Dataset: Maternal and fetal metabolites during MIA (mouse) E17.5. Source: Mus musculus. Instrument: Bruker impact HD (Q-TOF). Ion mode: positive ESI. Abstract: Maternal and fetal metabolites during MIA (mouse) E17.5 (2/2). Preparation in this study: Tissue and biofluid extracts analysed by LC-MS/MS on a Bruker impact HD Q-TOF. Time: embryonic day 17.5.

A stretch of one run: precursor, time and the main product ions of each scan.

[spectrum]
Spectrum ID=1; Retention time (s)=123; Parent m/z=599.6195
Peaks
(599.6162,1000)
(128.0400,425)
(434.7440,321)
(408.8403,302)
(213.0464,283)
(312.1117,283)
(533.5764,283)
(265.9693,264)
(346.0925,264)
(421.9769,264)
(445.2431,264)
(526.3757,264)
(121.0788,255)
(402.9835,255)
(524.0227,255)
(162.0286,245)
(274.1123,245)
(385.2718,245)
(447.9932,245)
(499.3093,245)
(345.1207,236)
(507.5438,236)

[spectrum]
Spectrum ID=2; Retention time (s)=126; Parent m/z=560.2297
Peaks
(560.2342,1000)
(516.5159,135)
(284.0400,129)
(482.6685,129)
(526.8983,126)
(218.0991,114)
(509.9980,114)
(189.0836,108)
(500.5859,108)
(507.4943,108)
(211.0248,102)
(319.9512,102)
(294.0542,98)
(469.4679,98)
(498.9835,98)
(186.9842,95)
(482.5508,95)
(531.2049,95)
(543.3057,89)
(129.1063,86)
(232.9523,86)
(501.0021,86)

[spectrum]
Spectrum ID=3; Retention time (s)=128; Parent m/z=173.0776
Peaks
(173.0759,1000)
(128.1036,106)
(156.1012,105)
(150.0169,88)
(149.9390,46)
(132.1037,34)
(131.9299,30)
(136.9310,27)
(155.9959,26)
(167.9471,25)
(79.0231,22)
(148.9797,22)
(155.0892,22)
(151.0211,21)
(162.0099,21)
(86.0982,18)
(153.0641,18)
(130.9947,13)

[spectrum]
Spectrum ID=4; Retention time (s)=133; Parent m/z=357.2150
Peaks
(357.2130,1000)
(250.1538,546)
(216.1224,247)
(355.2483,199)
(159.0672,129)
(202.1056,115)
(251.1572,110)
(123.1127,107)
(184.1323,77)
(337.0932,65)
(143.0918,56)
(259.1158,56)
(327.1604,54)
(332.6570,46)
(206.9409,44)
(249.8415,42)
(97.0956,41)
(218.9239,41)
(291.1763,40)
(115.0371,38)
(164.0255,38)
(278.1528,38)

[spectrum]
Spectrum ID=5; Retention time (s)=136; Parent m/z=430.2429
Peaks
(430.2416,1000)
(216.1226,591)
(159.0635,106)
(217.1245,61)
(123.1163,58)
(115.0374,55)
(143.0947,30)
(176.0884,28)
(84.0791,23)
(362.0187,18)
(169.0147,16)
(348.3051,16)
(101.0249,15)
(427.7221,15)
(391.1584,14)
(160.0705,14)
(388.0351,14)
(206.0442,13)
(263.0215,13)
(298.1640,13)
(339.9869,13)
(102.0908,13)

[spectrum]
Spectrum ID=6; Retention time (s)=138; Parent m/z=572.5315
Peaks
(526.5068,1000)
(89.0584,162)
(567.3007,157)
(449.7826,153)
(527.0210,149)
(545.5011,145)
(240.1170,140)
(521.9727,140)
(565.9963,140)
(131.0063,136)
(146.0834,136)
(261.9727,136)
(546.4816,132)
(409.0322,128)
(377.4522,123)
(279.0063,119)
(331.9786,119)
(415.0525,119)
(496.9279,115)
(300.8629,111)
(384.6931,111)
(444.3215,111)

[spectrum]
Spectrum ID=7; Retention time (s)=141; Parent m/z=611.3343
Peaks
(611.3322,1000)
(608.3148,513)
(89.0589,347)
(600.3348,329)
(608.8158,171)
(600.8569,151)
(283.1713,137)
(133.0912,120)
(469.3804,94)
(601.3284,88)
(195.1169,83)
(177.1093,79)
(609.3501,77)
(525.2817,74)
(600.1703,70)
(589.8439,68)
(287.1519,65)
(481.2715,65)
(478.2511,61)
(490.2161,59)
(227.1417,58)
(249.0411,58)

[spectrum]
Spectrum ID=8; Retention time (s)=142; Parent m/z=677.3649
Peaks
(677.3680,1000)
(674.3577,380)
(674.8695,197)
(675.3716,158)
(666.8725,135)
(666.3684,125)
(133.0865,92)
(89.0595,85)
(233.0701,75)
(251.0752,58)
(667.3774,55)
(287.1524,51)
(134.0863,40)
(507.2828,36)
(305.1605,34)
(403.2292,33)
(239.1498,31)
(675.2636,31)
(609.2949,30)
(341.1653,29)
(659.9103,29)
(170.0683,28)

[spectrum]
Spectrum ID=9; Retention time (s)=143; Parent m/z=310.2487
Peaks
(310.2473,1000)
(198.1231,333)
(109.0791,185)
(126.1027,163)
(267.1052,141)
(230.1461,133)
(178.9775,111)
(95.0834,104)
(209.0719,100)
(138.0965,93)
(196.1073,85)
(141.0205,81)
(199.0196,81)
(266.9770,81)
(105.0352,78)
(285.9980,74)
(290.9793,74)
(181.1176,70)
(197.0411,70)
(219.1874,67)
(296.9005,67)
(177.9733,59)

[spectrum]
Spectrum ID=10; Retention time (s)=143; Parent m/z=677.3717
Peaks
(677.3661,1000)
(674.3605,316)
(674.8789,286)
(666.3724,173)
(133.0862,151)
(675.3929,142)
(89.0576,122)
(177.1111,93)
(666.8760,79)
(655.3827,58)
(667.3738,47)
(393.2036,45)
(481.2739,36)
(349.1810,34)
(283.1718,33)
(243.1194,30)
(327.2015,30)
(221.1382,27)
(547.3221,27)
(551.3259,25)
(437.2347,25)
(593.5522,22)

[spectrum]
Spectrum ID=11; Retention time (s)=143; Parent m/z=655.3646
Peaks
(655.3589,1000)
(652.3416,285)
(652.8428,184)
(644.3651,164)
(89.0594,158)
(652.8745,131)
(133.0836,127)
(644.8685,125)
(177.1124,101)
(645.3481,77)
(652.7917,72)
(611.3521,70)
(239.1506,62)
(653.3229,62)
(514.2981,50)
(221.1363,49)
(305.1535,49)
(195.1231,48)
(437.2330,48)
(134.0899,46)
(360.2062,43)
(558.5569,40)

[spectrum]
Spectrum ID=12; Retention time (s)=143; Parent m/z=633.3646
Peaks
(89.0602,1000)
(630.8431,438)
(177.1058,426)
(622.8715,233)
(429.1171,188)
(134.1040,182)
(243.0362,176)
(460.0487,176)
(152.1016,170)
(437.2434,170)
(175.0950,165)
(437.2109,165)
(525.2795,165)
(548.9803,165)
(87.0409,159)
(157.0825,159)
(337.9449,159)
(393.2116,159)
(603.6693,159)
(217.0989,153)
(289.1473,153)
(404.7229,153)

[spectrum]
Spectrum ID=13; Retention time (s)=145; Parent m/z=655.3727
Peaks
(133.0861,1000)
(177.1119,551)
(644.3602,519)
(652.8756,384)
(652.3443,308)
(133.0042,227)
(440.9366,211)
(464.2549,184)
(404.2327,173)
(569.0133,173)
(137.0587,168)
(559.3315,168)
(89.0611,162)
(127.0862,157)
(543.5494,157)
(611.8474,157)
(652.8069,151)
(652.9835,151)
(199.0975,146)
(640.5244,146)
(177.0232,141)
(433.1664,141)

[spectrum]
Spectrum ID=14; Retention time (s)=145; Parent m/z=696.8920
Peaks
(133.0847,1000)
(89.0591,659)
(688.3942,432)
(688.8914,410)
(177.1111,374)
(393.2115,286)
(689.3940,234)
(111.0423,194)
(420.2276,194)
(283.1673,172)
(675.3923,172)
(375.1872,161)
(409.9730,154)
(685.9039,150)
(425.7236,143)
(460.1266,132)
(684.9123,132)
(437.2445,128)
(695.3694,128)
(526.2220,125)
(613.3467,121)
(677.3558,121)

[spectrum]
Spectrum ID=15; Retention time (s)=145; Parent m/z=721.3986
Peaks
(721.3943,1000)
(718.9168,184)
(718.3709,168)
(719.4231,157)
(89.0593,156)
(719.3795,140)
(133.0864,123)
(710.4026,110)
(437.2379,68)
(710.9056,55)
(137.0620,52)
(375.2063,49)
(219.1247,44)
(580.3407,40)
(699.3947,39)
(699.9252,38)
(711.7637,36)
(350.1724,35)
(414.9500,31)
(489.2755,31)
(201.0845,30)
(217.0849,30)

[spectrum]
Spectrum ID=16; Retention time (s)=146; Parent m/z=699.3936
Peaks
(696.3710,1000)
(696.8859,924)
(177.1102,742)
(89.0591,693)
(697.3762,572)
(133.0828,398)
(283.1752,326)
(437.2328,326)
(95.0507,261)
(219.1219,261)
(697.8829,246)
(689.4006,201)
(691.4064,197)
(131.0712,186)
(525.2986,186)
(688.8901,182)
(174.9242,171)
(547.3325,163)
(200.1517,159)
(313.1625,159)
(239.1484,155)
(186.0886,151)

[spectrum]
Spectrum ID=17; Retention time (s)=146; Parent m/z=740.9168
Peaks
(740.9203,1000)
(133.0861,961)
(89.0592,528)
(177.1107,287)
(732.9133,283)
(738.4440,257)
(243.1202,215)
(437.2357,212)
(195.1225,208)
(373.1799,195)
(733.4064,186)
(131.0678,179)
(729.9376,176)
(732.4234,176)
(525.2805,173)
(737.3650,166)
(321.1277,160)
(327.1967,156)
(734.2026,143)
(643.3435,140)
(452.2729,137)
(239.1421,134)

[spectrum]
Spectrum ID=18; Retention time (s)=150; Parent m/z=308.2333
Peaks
(308.2307,1000)
(95.0569,236)
(136.0864,150)
(84.0446,97)
(102.0532,73)
(122.9822,52)
(235.0734,51)
(274.0912,48)
(288.9497,48)
(214.1836,47)
(228.9154,47)
(228.1994,43)
(145.0128,41)
(207.0577,41)
(132.0136,40)
(178.0947,37)
(184.8833,37)
(138.0082,35)
(225.9957,34)
(112.9224,30)
(205.0377,29)
(167.0341,28)

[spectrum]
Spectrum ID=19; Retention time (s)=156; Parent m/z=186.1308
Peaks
(163.1153,1000)
(181.1264,801)
(186.1278,522)
(164.1165,115)
(162.0137,107)
(125.0287,104)
(93.0318,101)
(146.0576,87)
(112.0253,81)
(76.9959,79)
(149.0068,79)
(175.0853,79)
(181.0327,70)
(169.0531,67)
(80.9493,65)
(140.9519,65)
(163.9363,65)
(181.9297,62)
(79.0233,56)
(145.1031,56)
(179.9859,56)
(84.0795,53)

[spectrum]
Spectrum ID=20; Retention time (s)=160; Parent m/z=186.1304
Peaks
(163.1151,1000)
(186.1329,285)
(131.0011,184)
(164.1154,172)
(181.1247,169)
(145.1032,148)
(179.9845,140)
(149.0135,131)
(118.9411,107)
(128.0974,101)
(184.0333,101)
(105.0685,86)
(121.0659,86)
(155.0351,86)
(84.0869,83)
(124.0864,83)
(153.0986,83)
(152.9907,80)
(119.9757,77)
(182.1253,77)
(158.9568,68)
(136.9489,62)

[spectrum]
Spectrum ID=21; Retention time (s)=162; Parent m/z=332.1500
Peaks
(332.1491,1000)
(160.0030,410)
(220.0245,240)
(130.0512,56)
(330.0323,54)
(183.1820,41)
(156.0517,39)
(185.0700,39)
(82.0720,35)
(205.9713,33)
(273.1010,33)
(158.0827,32)
(184.0607,32)
(202.0108,32)
(272.0815,29)
(122.0097,28)
(227.1991,28)
(319.7150,27)
(131.0527,25)
(246.0000,25)
(330.2379,24)
(84.0421,23)

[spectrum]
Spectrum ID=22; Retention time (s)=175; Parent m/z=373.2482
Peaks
(373.2437,1000)
(214.1801,621)
(160.0745,396)
(102.0527,187)
(200.1464,149)
(103.0577,145)
(99.0459,123)
(105.0718,119)
(131.0818,115)
(201.1599,115)
(159.0119,106)
(341.9031,106)
(250.8707,102)
(284.0146,102)
(84.0362,89)
(150.9812,89)
(272.9693,89)
(250.0747,85)
(336.1672,85)
(353.2146,85)
(371.2351,85)
(130.9721,77)

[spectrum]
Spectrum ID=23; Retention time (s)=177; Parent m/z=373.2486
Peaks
(373.2482,1000)
(174.0900,468)
(201.1019,266)
(261.1241,114)
(160.0778,92)
(173.0796,58)
(214.1793,51)
(344.2221,45)
(175.0932,44)
(345.2209,40)
(202.1033,36)
(214.0864,35)
(186.0928,30)
(232.0953,27)
(162.0865,27)
(172.0726,25)
(189.0985,25)
(233.1031,25)
(159.0691,23)
(188.0913,23)
(355.2631,22)
(356.2227,22)

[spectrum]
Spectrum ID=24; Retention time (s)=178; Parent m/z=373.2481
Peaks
(373.2492,1000)
(201.1011,205)
(174.0895,197)
(261.1193,128)
(232.0971,91)
(172.0778,55)
(344.2285,41)
(159.0689,41)
(160.0745,41)
(175.0918,33)
(188.1033,29)
(156.0826,26)
(173.0822,24)
(244.1019,18)
(371.2209,18)
(149.0142,17)
(345.2197,14)
(186.0911,14)
(162.0908,13)
(159.0414,13)
(214.0728,13)
(293.2982,12)

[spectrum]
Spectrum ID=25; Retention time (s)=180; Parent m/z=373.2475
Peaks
(373.2486,1000)
(174.0897,274)
(201.1041,183)
(261.1239,128)
(232.0991,98)
(159.0651,50)
(245.0909,44)
(345.2284,42)
(160.0720,38)
(186.0936,36)
(147.0706,35)
(344.2206,35)
(188.0938,32)
(371.2385,28)
(254.9451,27)
(264.1124,27)
(282.8922,27)
(306.0999,26)
(179.0634,25)
(330.1836,25)
(175.0891,25)
(302.0471,25)

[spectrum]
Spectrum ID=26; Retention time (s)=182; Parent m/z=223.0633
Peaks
(223.0629,1000)
(207.0337,321)
(191.0009,158)
(200.0621,153)
(120.9081,148)
(159.0155,144)
(202.9250,144)
(200.9762,139)
(178.9848,129)
(149.0030,120)
(136.0307,115)
(209.0316,115)
(210.9850,105)
(149.0253,91)
(168.0709,81)
(182.9868,81)
(208.0346,67)

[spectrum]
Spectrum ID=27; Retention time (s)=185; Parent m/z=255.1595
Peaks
(195.1397,1000)
(255.1601,627)
(212.0029,152)
(196.1461,119)
(175.0398,115)
(134.8818,111)
(195.0227,111)
(139.0793,94)
(177.0074,86)
(214.9914,82)
(193.1613,78)
(97.9908,74)
(131.0024,53)

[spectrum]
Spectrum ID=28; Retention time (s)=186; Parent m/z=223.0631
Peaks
(223.0611,1000)
(149.0197,218)
(125.9250,130)
(182.9896,117)
(195.0123,117)
(178.1218,96)
(182.9488,88)
(210.1270,88)
(155.9699,84)
(180.9821,84)
(178.9615,79)
(209.0009,50)

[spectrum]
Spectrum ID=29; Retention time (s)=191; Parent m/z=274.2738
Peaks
(274.2710,1000)
(255.2527,107)
(262.9794,75)
(203.1284,68)
(140.9800,66)
(222.7572,66)
(261.2169,61)
(254.2437,52)
(186.0715,50)
(223.0630,50)
(86.0583,48)
(199.0048,41)
(196.9808,39)
(230.2516,32)

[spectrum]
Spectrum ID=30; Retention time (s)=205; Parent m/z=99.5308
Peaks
(87.0031,1000)
(97.0288,941)
(88.0227,853)
(96.0049,676)

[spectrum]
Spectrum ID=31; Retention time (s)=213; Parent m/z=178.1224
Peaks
(178.1209,1000)
(167.0280,155)
(119.0506,83)
(149.0141,83)
(172.9910,77)
(116.9952,75)
(167.0645,66)
(132.9561,49)

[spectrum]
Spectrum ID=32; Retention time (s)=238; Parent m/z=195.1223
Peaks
(135.0442,1000)
(195.1225,907)
(90.0666,252)
(183.9813,205)
(128.0198,199)
(74.9282,166)
(173.1390,166)
(170.9523,159)
(107.0712,152)
(149.0076,146)
(182.0898,146)
(152.0481,139)
(151.9290,132)
(152.9764,119)
(193.0602,113)
(188.9727,79)

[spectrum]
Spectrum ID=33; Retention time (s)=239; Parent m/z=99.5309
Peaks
(87.0024,1000)
(88.0225,772)
(96.0086,752)

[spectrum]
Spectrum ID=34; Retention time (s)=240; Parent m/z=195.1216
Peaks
(135.0440,1000)
(195.1209,489)
(185.0256,333)
(141.0085,304)
(172.9745,289)
(182.9180,267)
(155.9776,222)
(177.0214,222)
(177.0862,215)
(150.9893,207)
(188.9674,207)
(115.9997,193)
(136.0415,148)
(89.0592,133)
(80.9468,126)
(150.0623,104)

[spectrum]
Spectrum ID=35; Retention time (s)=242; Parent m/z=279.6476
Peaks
(125.0017,1000)
(240.1012,852)
(216.9764,557)
(153.0217,477)
(251.0800,443)
(211.0559,398)
(228.9726,386)
(137.0045,352)
(184.0662,341)
(210.9385,330)
(241.1008,330)
(252.1358,330)
(172.9547,295)
(138.9509,273)
(221.1521,273)
(264.2372,273)
(163.0145,261)
(104.1048,250)
(192.9565,250)
(207.0555,250)
(258.0353,250)
(166.0611,239)

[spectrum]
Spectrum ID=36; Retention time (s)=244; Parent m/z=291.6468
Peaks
(184.0697,1000)
(187.1088,478)
(242.9879,464)
(255.0854,435)
(262.9517,435)
(259.0765,420)
(290.0108,420)
(107.0561,406)
(247.1695,406)
(265.1521,362)
(152.0259,333)
(253.1387,333)
(290.1230,333)
(112.9895,319)
(204.0743,319)
(277.1039,290)
(224.1035,261)
(256.9367,261)
(237.0415,232)
(237.2572,217)
(147.1141,159)

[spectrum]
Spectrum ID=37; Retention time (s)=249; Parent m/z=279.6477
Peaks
(184.0734,1000)
(118.9222,629)
(228.9790,431)
(104.1063,415)
(185.0776,395)
(216.9771,385)
(240.0988,371)
(252.1343,314)
(125.0013,301)
(172.9547,254)
(112.9889,231)
(180.9544,184)
(198.9697,177)
(210.9638,154)
(258.0444,151)
(254.9949,144)
(149.0069,141)
(159.0462,130)
(271.1414,130)
(251.0698,124)
(123.1223,114)
(210.0665,110)

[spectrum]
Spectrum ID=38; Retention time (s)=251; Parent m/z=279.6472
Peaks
(184.0735,1000)
(136.9298,471)
(104.1050,465)
(112.9925,310)
(158.0365,300)
(185.0749,300)
(240.1012,278)
(271.1421,278)
(181.9662,267)
(89.0626,235)
(198.9665,219)
(210.9648,219)
(218.9870,182)
(81.0674,177)
(270.8111,177)
(164.1246,171)
(246.9787,160)
(256.8328,160)
(149.0122,150)
(192.9540,150)
(245.0339,150)

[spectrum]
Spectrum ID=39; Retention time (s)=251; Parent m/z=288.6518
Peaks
(104.1068,1000)
(240.0996,724)
(256.0013,701)
(227.1926,667)
(223.9971,494)
(274.0085,494)
(149.0188,483)
(228.9819,448)
(184.0719,414)
(206.9259,414)
(180.9562,391)
(287.1510,368)
(214.9411,356)
(237.0769,345)
(156.9564,333)
(279.1261,333)
(131.0008,322)
(172.9283,322)
(241.1050,322)
(198.9662,310)
(210.9691,310)
(238.0814,310)

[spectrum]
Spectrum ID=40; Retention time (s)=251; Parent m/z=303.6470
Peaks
(184.0727,1000)
(240.0972,854)
(91.0537,692)
(104.1058,669)
(136.9299,600)
(118.9178,507)
(125.0003,438)
(198.9673,408)
(213.2393,346)
(162.9194,269)
(208.0057,254)
(280.1089,254)
(185.0737,246)
(243.0923,238)
(112.9986,231)
(131.0025,223)
(171.0142,223)
(130.1417,215)
(281.1075,215)
(79.0501,208)
(87.0989,200)
(180.9898,192)

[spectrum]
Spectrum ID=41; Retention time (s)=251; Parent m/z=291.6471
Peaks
(184.0732,1000)
(162.9439,364)
(104.1079,315)
(216.9782,315)
(283.1417,251)
(154.9424,246)
(262.1036,241)
(125.0020,230)
(255.1356,214)
(244.0240,198)
(198.9689,193)
(276.0080,193)
(118.9180,187)
(180.9544,187)
(134.9954,177)
(240.0315,177)
(158.0352,160)
(184.9481,155)
(241.1547,155)
(136.9358,150)
(147.1137,150)
(130.0286,144)

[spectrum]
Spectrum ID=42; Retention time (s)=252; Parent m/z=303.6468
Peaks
(184.0741,1000)
(104.1087,752)
(124.9991,421)
(136.9362,365)
(240.1073,359)
(214.7500,352)
(180.9558,317)
(216.9775,303)
(155.9583,297)
(270.1557,297)
(139.0321,276)
(276.0542,276)
(81.0693,255)
(275.0952,241)
(118.9207,221)
(263.0171,221)
(280.1404,221)
(129.0665,214)
(198.9546,214)
(236.9836,207)
(79.9492,200)
(152.1483,200)

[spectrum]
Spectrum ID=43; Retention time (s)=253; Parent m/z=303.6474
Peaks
(184.0745,1000)
(104.1078,886)
(240.0931,743)
(118.9206,671)
(180.9611,600)
(170.0414,571)
(247.0875,557)
(264.1247,500)
(270.8318,457)
(242.9831,443)
(212.2042,428)
(207.0553,400)
(216.9284,371)
(228.9846,371)
(254.0691,371)
(198.9668,357)
(212.2337,357)
(193.1212,343)
(286.9619,343)
(74.9306,329)
(136.9272,329)
(124.9986,314)

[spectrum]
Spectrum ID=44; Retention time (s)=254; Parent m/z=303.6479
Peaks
(216.9709,1000)
(240.1002,938)
(136.9292,750)
(150.0330,729)
(192.9570,708)
(257.1054,667)
(165.1320,625)
(198.9708,625)
(91.0530,604)
(181.9696,604)
(237.0654,604)
(154.9422,583)
(104.1121,562)
(180.9554,562)
(90.9737,500)
(130.9989,500)
(244.0096,500)
(229.0715,479)
(269.0294,479)
(280.1476,479)
(288.0907,458)
(101.0040,437)

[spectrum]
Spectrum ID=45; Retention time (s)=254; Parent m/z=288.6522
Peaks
(184.0718,1000)
(256.0046,783)
(240.0997,710)
(227.1983,565)
(223.1147,493)
(95.0804,478)
(185.0769,478)
(279.1160,478)
(287.0389,478)
(280.1479,464)
(212.9474,420)
(241.1123,420)
(271.0049,420)
(185.0393,406)
(282.0087,406)
(80.9476,391)
(213.9550,377)
(269.0614,377)
(169.0470,348)
(190.0462,348)
(270.0145,348)
(270.9218,348)

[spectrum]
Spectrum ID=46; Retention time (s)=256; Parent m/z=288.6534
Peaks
(240.0988,1000)
(184.0719,829)
(241.0972,537)
(81.0689,398)
(128.0582,350)
(162.9418,317)
(170.9185,317)
(277.1557,317)
(280.0677,285)
(133.0871,276)
(249.8894,260)
(280.1493,260)
(279.1228,252)
(256.0185,244)
(167.1387,236)
(189.9772,236)
(276.8192,236)
(99.0812,228)
(131.0068,228)
(136.9326,228)
(139.0242,228)
(214.0522,228)

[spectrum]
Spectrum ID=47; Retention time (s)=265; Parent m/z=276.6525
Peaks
(125.0024,1000)
(184.0725,788)
(152.0415,654)
(185.0240,654)
(243.0717,635)
(216.8265,615)
(268.1433,596)
(167.0452,577)
(197.0478,558)
(214.9383,539)
(123.1167,500)
(192.8473,481)
(257.2498,481)
(270.8598,442)
(109.0962,423)
(186.9288,423)
(156.9749,346)
(190.9632,346)
(228.9795,346)
(274.0136,346)
(274.1301,346)
(194.9560,269)

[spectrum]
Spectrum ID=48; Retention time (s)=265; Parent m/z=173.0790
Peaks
(173.0774,1000)
(122.0171,103)
(90.9051,81)
(128.9850,74)
(162.9891,69)
(76.9270,61)
(131.9789,59)
(131.9262,56)
(150.0199,51)
(132.0022,37)

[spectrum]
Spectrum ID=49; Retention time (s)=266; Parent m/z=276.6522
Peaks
(228.9775,1000)
(256.0069,881)
(216.9784,610)
(154.9465,593)
(259.1674,593)
(148.0421,542)
(268.1491,542)
(240.0976,525)
(135.9256,508)
(167.0480,508)
(137.0007,458)
(251.0674,458)
(136.9264,407)
(184.0725,390)
(240.0778,373)
(210.9607,356)
(221.9973,356)
(213.9247,322)
(178.9410,305)
(182.9890,288)
(252.9509,237)
(239.2377,220)

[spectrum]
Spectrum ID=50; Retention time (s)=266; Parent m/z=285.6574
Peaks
(184.0720,1000)
(125.0009,505)
(180.9529,430)
(131.0016,376)
(277.1572,365)
(154.9415,355)
(284.0558,333)
(158.0387,301)
(262.0440,301)
(167.0289,290)
(136.9306,258)
(199.0716,258)
(263.0030,258)
(256.0015,226)
(198.0972,215)
(240.0321,215)
(112.9904,204)
(86.0957,183)
(104.1090,172)
(226.1612,172)
(232.9723,172)
(228.9796,129)

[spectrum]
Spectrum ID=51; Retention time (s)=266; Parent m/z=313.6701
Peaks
(313.6720,1000)
(277.1513,359)
(286.1593,219)
(256.0060,200)
(184.0733,190)
(149.0128,161)
(305.6930,116)
(254.9956,104)
(228.9790,101)
(158.0365,99)
(198.9653,89)
(150.0477,84)
(180.9279,84)
(296.1516,84)
(268.1520,82)
(137.1323,80)
(167.0424,75)
(273.0078,75)
(279.9484,72)
(81.0686,70)
(187.0325,65)
(276.7492,65)

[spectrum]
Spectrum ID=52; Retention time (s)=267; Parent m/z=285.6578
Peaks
(184.0682,1000)
(131.0005,476)
(240.1026,402)
(154.9415,378)
(277.1470,378)
(86.0967,354)
(180.9539,317)
(173.0801,305)
(104.1050,293)
(167.0417,293)
(181.0159,293)
(107.0380,281)
(240.0326,281)
(133.1004,268)
(171.0746,244)
(149.0154,219)
(236.9823,219)
(250.9533,219)
(276.0747,195)
(190.9610,171)
(277.0164,159)
(273.0084,146)

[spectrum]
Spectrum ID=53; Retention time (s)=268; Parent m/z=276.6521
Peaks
(184.0702,1000)
(275.1205,662)
(216.9830,584)
(104.1080,493)
(254.9945,428)
(162.9424,416)
(168.9561,416)
(214.9501,377)
(231.0918,364)
(257.1503,364)
(86.0943,351)
(268.1421,351)
(118.9187,338)
(172.9510,325)
(274.0148,325)
(229.9661,299)
(271.0299,299)
(158.0378,286)
(136.9338,260)
(251.0812,234)
(259.0262,234)
(228.9783,208)

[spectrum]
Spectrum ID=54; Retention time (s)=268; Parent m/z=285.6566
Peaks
(277.1536,1000)
(172.9492,667)
(184.0724,575)
(90.9745,287)
(239.2334,287)
(216.9810,276)
(276.8193,276)
(189.1025,230)
(228.9758,218)
(230.2199,218)
(218.0471,207)
(118.8990,195)
(118.9188,149)

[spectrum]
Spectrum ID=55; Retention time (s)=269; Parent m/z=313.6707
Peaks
(313.6732,1000)
(277.1558,885)
(167.0450,477)
(104.1109,328)
(244.0254,281)
(169.0428,230)
(228.9818,224)
(312.1669,224)
(276.8783,218)
(282.2989,195)
(243.9800,178)
(184.0725,167)
(268.8550,167)
(246.9902,155)
(248.9687,144)
(280.1824,144)
(222.9852,138)
(237.9921,138)
(312.0299,138)
(115.0350,132)
(210.9598,132)
(135.0525,126)

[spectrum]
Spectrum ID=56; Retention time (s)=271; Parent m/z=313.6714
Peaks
(313.6715,1000)
(277.1558,375)
(228.9791,166)
(226.9457,162)
(75.0466,138)
(104.1021,130)
(297.2540,126)
(301.0136,126)
(118.9219,111)
(149.0050,111)
(177.0004,111)
(162.9487,107)
(190.9753,107)
(304.1521,107)
(240.9567,95)
(184.0701,91)
(224.1016,91)
(256.0093,91)
(163.0197,87)
(286.1360,83)
(176.0488,79)
(198.9699,79)

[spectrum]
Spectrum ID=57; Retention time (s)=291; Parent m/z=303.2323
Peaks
(303.2326,1000)
(285.2202,112)
(119.0836,103)
(81.0688,97)
(290.1567,93)
(105.0700,79)
(131.0867,72)
(191.1110,72)
(157.0997,68)
(143.0844,67)
(117.0688,63)
(137.1335,62)
(256.8877,61)
(219.1394,57)
(267.2146,57)
(183.1201,55)
(169.1005,53)
(145.1007,49)
(193.1176,49)
(129.0681,47)
(148.1142,47)
(282.1315,47)

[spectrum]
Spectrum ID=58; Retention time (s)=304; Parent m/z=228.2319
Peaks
(228.2335,1000)
(188.1249,153)
(202.2014,144)
(204.9719,139)
(208.0036,139)
(195.9465,120)
(208.9491,97)
(199.0022,79)
(205.0142,79)
(215.0630,69)
(136.9993,56)

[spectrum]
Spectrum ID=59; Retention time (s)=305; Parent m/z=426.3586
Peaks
(426.3642,1000)
(134.0748,184)
(178.8903,170)
(298.2146,170)
(85.0266,161)
(356.9468,144)
(383.0100,144)
(297.2257,135)
(270.2068,130)
(393.9285,130)
(174.8980,126)
(294.9735,117)
(296.8816,117)
(392.9810,117)
(121.0284,108)
(177.1637,108)
(275.2441,108)
(323.9432,108)
(368.8081,108)
(262.9525,103)
(367.2749,99)
(125.0945,94)

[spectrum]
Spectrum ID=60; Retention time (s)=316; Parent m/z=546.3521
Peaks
(546.3472,1000)
(146.9829,354)
(341.3066,219)
(487.2905,122)
(487.2592,115)
(543.8588,109)
(488.1037,86)
(521.5243,84)
(195.2166,81)
(342.3084,81)
(455.1565,81)
(504.7784,79)
(456.1915,76)
(104.1051,74)
(164.9955,74)
(186.0877,74)
(480.7493,74)
(132.8890,71)
(245.9351,71)
(454.8578,71)
(89.0590,69)
(181.0092,69)

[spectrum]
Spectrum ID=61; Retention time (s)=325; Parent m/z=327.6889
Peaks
(327.6858,1000)
(184.0732,340)
(299.6715,270)
(282.1647,201)
(307.6647,167)
(291.1689,137)
(167.0479,90)
(284.9457,81)
(314.1608,75)
(284.1671,73)
(256.0571,69)
(163.0186,62)
(274.0171,60)
(292.1679,60)
(300.1970,60)
(324.8682,56)
(86.0961,54)
(136.9326,54)
(158.0383,54)
(320.6788,54)
(124.9941,53)
(160.0022,53)

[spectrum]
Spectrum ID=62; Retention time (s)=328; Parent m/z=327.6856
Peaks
(327.6886,1000)
(291.1700,509)
(184.0747,203)
(299.6809,177)
(293.1668,164)
(272.1587,155)
(291.1433,142)
(154.9359,129)
(158.0371,129)
(320.9093,116)
(184.0568,108)
(216.9793,108)
(262.9700,108)
(312.0345,108)
(118.9195,103)
(198.9717,103)
(310.2662,99)
(167.0191,95)
(210.9726,86)
(310.8660,86)
(228.9738,82)
(246.9867,82)

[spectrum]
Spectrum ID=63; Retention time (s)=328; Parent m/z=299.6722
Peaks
(290.0511,1000)
(276.0740,971)
(211.0728,943)
(216.9469,943)
(109.1027,885)
(226.0090,857)
(97.1031,800)
(299.6733,800)
(91.0552,771)
(74.9348,743)
(217.9892,714)
(236.9849,714)
(167.0183,686)
(224.0102,686)
(281.9229,686)
(213.0021,629)
(240.0978,629)
(180.9835,571)
(267.2761,543)
(136.9704,486)
(273.1284,486)
(238.8718,429)
